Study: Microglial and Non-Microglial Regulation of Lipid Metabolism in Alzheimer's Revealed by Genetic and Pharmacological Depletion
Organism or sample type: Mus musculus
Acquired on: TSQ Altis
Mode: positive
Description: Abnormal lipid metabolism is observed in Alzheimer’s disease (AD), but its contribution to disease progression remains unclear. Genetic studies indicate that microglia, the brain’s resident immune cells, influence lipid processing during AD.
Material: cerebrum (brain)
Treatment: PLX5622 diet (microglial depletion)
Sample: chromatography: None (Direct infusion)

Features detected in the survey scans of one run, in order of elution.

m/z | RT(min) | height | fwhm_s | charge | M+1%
973.2 | 1.75 | 2.0e5 | 14 | - | -
643.4 | 1.75 | 1.6e5 | 16 | - | -
749.1 | 1.76 | 1.0e6 | 6 | - | -
876.9 | 1.76 | 2.2e5 | 10 | - | -
942.7 | 1.76 | 2.2e5 | 12 | - | -
966.1 | 1.76 | 1.9e5 | 23 | - | -
824.2 | 1.78 | 4.7e5 | 5 | - | -
865.9 | 1.78 | 2.7e5 | 9 | - | -
938.6 | 1.78 | 2.3e5 | 32 | - | -
716.2 | 1.78 | 2.0e5 | 10 | - | -
988.4 | 1.78 | 1.9e5 | 7 | - | -
664.8 | 1.78 | 1.6e5 | 9 | - | -
751.0 | 1.79 | 5.4e5 | 23 | - | -
719.8 | 1.79 | 2.7e5 | 8 | - | -
970.1 | 1.79 | 2.0e5 | 17 | - | -
927.0 | 1.79 | 2.0e5 | 10 | - | -
662.9 | 1.79 | 1.9e5 | 6 | - | -
904.1 | 1.79 | 1.9e5 | 20 | 1 | 75
924.2 | 1.79 | 1.8e5 | 9 | - | -
619.5 | 1.79 | 1.6e5 | 8 | - | -
916.6 | 1.80 | 2.0e5 | 13 | - | -
985.5 | 1.80 | 1.8e5 | 14 | - | -
627.0 | 1.80 | 1.5e5 | 11 | - | -
686.1 | 1.82 | 1.5e5 | 14 | - | -
620.9 | 1.82 | 1.5e5 | 8 | - | -
649.8 | 1.82 | 1.5e5 | 12 | - | -
922.0 | 1.82 | 1.4e5 | 5 | - | -
712.0 | 1.83 | 3.5e5 | 6 | - | -
968.9 | 1.83 | 3.0e5 | 18 | - | -
950.8 | 1.83 | 1.9e5 | 10 | - | -
645.9 | 1.83 | 1.8e5 | 13 | - | -
639.6 | 1.83 | 1.6e5 | 12 | - | -
658.3 | 1.83 | 1.6e5 | 10 | - | -
643.3 | 1.83 | 1.3e5 | 5 | - | -
987.5 | 1.84 | 1.8e5 | 8 | - | -
983.9 | 1.84 | 1.8e5 | 14 | - | -
951.2 | 1.84 | 1.6e5 | 16 | - | -
925.9 | 1.86 | 2.0e5 | 10 | - | -
625.8 | 1.86 | 1.6e5 | 16 | - | -
729.2 | 1.87 | 2.2e5 | 14 | - | -
654.9 | 1.87 | 1.9e5 | 6 | - | -
889.8 | 1.87 | 1.8e5 | 8 | - | -
610.7 | 1.87 | 1.2e5 | 13 | - | -
878.8 | 1.90 | 2.5e5 | 4 | - | -
999.4 | 1.90 | 2.5e5 | 4 | - | -
918.3 | 1.90 | 1.6e5 | 5 | - | -
662.2 | 1.90 | 1.3e5 | 5 | - | -
707.2 | 1.91 | 3.3e5 | 6 | - | -
690.2 | 1.91 | 2.2e5 | 4 | - | -
975.7 | 1.91 | 1.8e5 | 14 | - | -
714.8 | 1.91 | 1.5e5 | 13 | - | -
907.7 | 1.92 | 2.0e5 | 25 | - | -
984.3 | 1.92 | 1.4e5 | 8 | - | -
606.1 | 1.92 | 1.1e5 | 5 | - | -
